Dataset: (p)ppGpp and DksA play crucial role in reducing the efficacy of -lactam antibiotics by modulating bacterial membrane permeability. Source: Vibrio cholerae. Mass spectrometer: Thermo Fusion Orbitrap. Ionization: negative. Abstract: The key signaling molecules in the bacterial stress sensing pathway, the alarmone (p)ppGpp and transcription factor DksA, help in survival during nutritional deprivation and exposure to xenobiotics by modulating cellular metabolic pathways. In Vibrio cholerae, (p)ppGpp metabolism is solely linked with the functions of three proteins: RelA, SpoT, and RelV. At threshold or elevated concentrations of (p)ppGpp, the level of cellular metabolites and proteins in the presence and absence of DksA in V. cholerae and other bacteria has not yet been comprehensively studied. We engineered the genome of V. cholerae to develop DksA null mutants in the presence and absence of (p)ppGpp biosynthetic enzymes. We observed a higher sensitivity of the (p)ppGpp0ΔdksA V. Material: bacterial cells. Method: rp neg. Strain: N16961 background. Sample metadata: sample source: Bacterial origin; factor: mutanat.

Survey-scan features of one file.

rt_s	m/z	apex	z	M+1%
300	157.0505	1.1e4	-	-
300	114.9897	8.3e3	-	-
300	208.9364	7.2e3	-	-
300	388.8914	6.1e3	-	-
300	330.8995	4.8e3	-	-
300	282.9410	4.4e3	-	-
300	233.8612	3.1e3	-	-
300	220.1469	3.1e3	-	-
302	662.1578	2.4e4	-	-
302	187.9418	2.0e4	-	-
302	316.1516	1.4e4	-	-
302	330.1672	1.3e4	-	-
302	459.8846	4.7e3	-	-
302	530.8664	4.4e3	-	-
302	211.9146	4.3e3	-	-
302	76.9878	3.8e3	-	-
302	377.0054	3.0e3	-	-
304	96.9599	3.5e4	-	-
304	136.8629	1.0e4	-	-
304	323.9004	4.3e3	-	-
304	102.9333	3.5e3	-	-
306	454.0317	3.3e4	2	29
306	91.0144	1.7e4	-	-
306	98.9557	3.3e3	-	-
306	113.9260	3.0e3	-	-
306	154.9327	3.0e3	-	-
308	125.0243	3.8e3	-	-
308	118.9924	3.8e3	-	-
308	182.9547	3.0e3	-	-
309	129.0556	3.7e4	-	-
309	532.2628	2.6e4	-	-
309	323.0887	7.7e3	-	-
309	302.9911	4.1e3	-	-
311	372.0799	2.8e4	-	-
311	198.9226	4.5e3	-	-
311	254.9899	4.1e3	-	-
311	191.0137	4.1e3	-	-
311	277.0119	2.9e3	-	-
313	204.9246	5.2e3	-	-
313	424.8184	4.4e3	-	-
